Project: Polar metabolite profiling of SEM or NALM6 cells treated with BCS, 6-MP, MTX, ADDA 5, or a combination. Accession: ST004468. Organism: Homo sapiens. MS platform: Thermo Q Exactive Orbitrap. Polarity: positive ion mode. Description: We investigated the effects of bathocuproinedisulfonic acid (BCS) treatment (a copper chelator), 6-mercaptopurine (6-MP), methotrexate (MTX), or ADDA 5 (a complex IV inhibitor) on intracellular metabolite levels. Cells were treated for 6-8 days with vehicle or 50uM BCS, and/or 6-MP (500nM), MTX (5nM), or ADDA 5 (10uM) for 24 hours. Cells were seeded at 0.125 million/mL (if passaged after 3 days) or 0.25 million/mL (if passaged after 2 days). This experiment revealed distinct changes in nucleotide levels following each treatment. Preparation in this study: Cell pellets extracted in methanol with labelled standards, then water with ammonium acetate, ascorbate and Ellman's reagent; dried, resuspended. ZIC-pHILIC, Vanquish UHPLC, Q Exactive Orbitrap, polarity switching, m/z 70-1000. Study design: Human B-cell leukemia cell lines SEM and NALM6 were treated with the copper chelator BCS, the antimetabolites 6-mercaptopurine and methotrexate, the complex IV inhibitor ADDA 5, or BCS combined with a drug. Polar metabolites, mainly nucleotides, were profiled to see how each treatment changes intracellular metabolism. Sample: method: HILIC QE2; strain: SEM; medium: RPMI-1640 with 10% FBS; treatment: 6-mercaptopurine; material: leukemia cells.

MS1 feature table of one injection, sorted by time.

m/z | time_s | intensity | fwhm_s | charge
362.080 | 351 | 1.3e5 | 9 | -
124.083 | 353 | 1.2e6 | 23 | -
179.082 | 353 | 1.6e5 | 35 | -
300.064 | 353 | 1.6e5 | 58 | -
155.045 | 353 | 1.4e5 | 7 | -
380.167 | 353 | 1.3e5 | 17 | -
87.100 | 354 | 5.3e5 | 17 | -
296.097 | 354 | 1.8e5 | 28 | -
245.065 | 356 | 1.5e6 | 22 | -
133.079 | 356 | 2.2e5 | 248 | -
135.080 | 356 | 1.9e5 | 28 | -
82.065 | 356 | 1.6e5 | 35 | -
339.026 | 356 | 1.5e5 | 14 | -
191.164 | 356 | 1.4e5 | 41 | -
169.015 | 356 | 1.3e5 | 14 | -
205.120 | 356 | 1.3e5 | 15 | -
337.031 | 357 | 1.1e6 | 46 | -
283.038 | 357 | 8.3e5 | 38 | -
351.010 | 357 | 6.5e5 | 28 | -
361.124 | 357 | 2.8e5 | 52 | -
788.614 | 357 | 2.5e5 | 33 | -
786.599 | 357 | 1.6e5 | 9 | -
761.586 | 357 | 1.6e5 | 12 | -
434.935 | 357 | 1.5e5 | 22 | -
460.203 | 357 | 1.3e5 | 13 | -
138.116 | 358 | 4.6e5 | 20 | -
227.103 | 358 | 2.1e5 | 22 | -
91.107 | 358 | 2.0e5 | 14 | -
398.118 | 358 | 1.5e5 | 45 | -
365.091 | 358 | 1.4e5 | 44 | -
310.068 | 360 | 1.6e5 | 49 | -
307.049 | 360 | 1.4e5 | 20 | -
138.066 | 361 | 1.1e6 | 63 | -
154.097 | 361 | 1.1e6 | 47 | -
152.082 | 361 | 7.6e5 | 47 | -
175.098 | 361 | 6.7e5 | 9 | -
134.071 | 361 | 5.2e5 | 31 | -
193.108 | 361 | 5.1e5 | 10 | -
164.093 | 361 | 4.7e5 | 59 | -
123.067 | 361 | 4.5e5 | 54 | -
170.092 | 361 | 4.4e5 | 9 | -
164.082 | 361 | 4.1e5 | 10 | -
191.093 | 361 | 3.5e5 | 9 | -
120.056 | 361 | 3.2e5 | 55 | -
135.066 | 361 | 3.0e5 | 54 | -
195.088 | 361 | 3.0e5 | 50 | -
205.108 | 361 | 2.9e5 | 28 | -
168.077 | 361 | 2.8e5 | 20 | -
199.119 | 361 | 2.7e5 | 32 | -
172.072 | 361 | 2.6e5 | 38 | -
218.103 | 361 | 2.5e5 | 9 | -
207.124 | 361 | 2.5e5 | 10 | -
277.103 | 361 | 2.5e5 | 16 | -
130.061 | 361 | 2.4e5 | 54 | -
209.103 | 361 | 2.4e5 | 7 | -
335.015 | 361 | 2.3e5 | 36 | -
216.124 | 361 | 2.3e5 | 6 | -
229.119 | 361 | 2.2e5 | 44 | -
187.098 | 361 | 2.2e5 | 32 | -
173.082 | 361 | 2.1e5 | 12 | -
232.119 | 361 | 2.1e5 | 19 | -
236.114 | 361 | 2.1e5 | 9 | -
245.114 | 361 | 1.9e5 | 36 | -
180.088 | 361 | 1.8e5 | 10 | -
295.049 | 361 | 1.7e5 | 15 | -
194.092 | 361 | 1.7e5 | 6 | -
206.066 | 361 | 1.7e5 | 16 | -
209.092 | 361 | 1.6e5 | 28 | -
161.092 | 361 | 1.6e5 | 7 | -
200.093 | 361 | 1.5e5 | 19 | -
162.103 | 361 | 1.4e5 | 16 | -
298.049 | 361 | 1.4e5 | 19 | -
253.082 | 363 | 7.5e5 | 17 | 1
131.082 | 363 | 6.8e5 | 12 | -
225.087 | 363 | 6.5e5 | 22 | -
173.056 | 363 | 4.1e5 | 29 | -
219.135 | 363 | 2.7e5 | 62 | -
244.190 | 363 | 2.0e5 | 48 | -
272.124 | 363 | 2.0e5 | 41 | -
254.096 | 363 | 1.5e5 | 25 | -
266.023 | 363 | 1.3e5 | 16 | -
250.092 | 364 | 1.2e6 | 85 | -
226.017 | 364 | 3.1e5 | 26 | -
190.071 | 364 | 3.0e5 | 28 | -
331.113 | 364 | 2.8e5 | 72 | -
228.098 | 364 | 1.8e5 | 35 | -
227.066 | 364 | 1.5e5 | 32 | -
286.065 | 366 | 5.5e5 | 30 | -
98.068 | 366 | 3.0e5 | 32 | -
127.098 | 366 | 2.2e5 | 54 | -
232.101 | 366 | 2.1e5 | 39 | -
80.049 | 366 | 1.7e5 | 51 | -
203.093 | 366 | 1.5e5 | 39 | -
270.090 | 366 | 1.5e5 | 28 | -
270.054 | 366 | 1.4e5 | 10 | -
150.055 | 366 | 1.4e5 | 35 | -
352.017 | 366 | 1.3e5 | 30 | -
130.086 | 366 | 1.3e5 | 32 | -
139.074 | 367 | 1.5e6 | 7 | -
100.063 | 367 | 1.4e6 | 7 | -
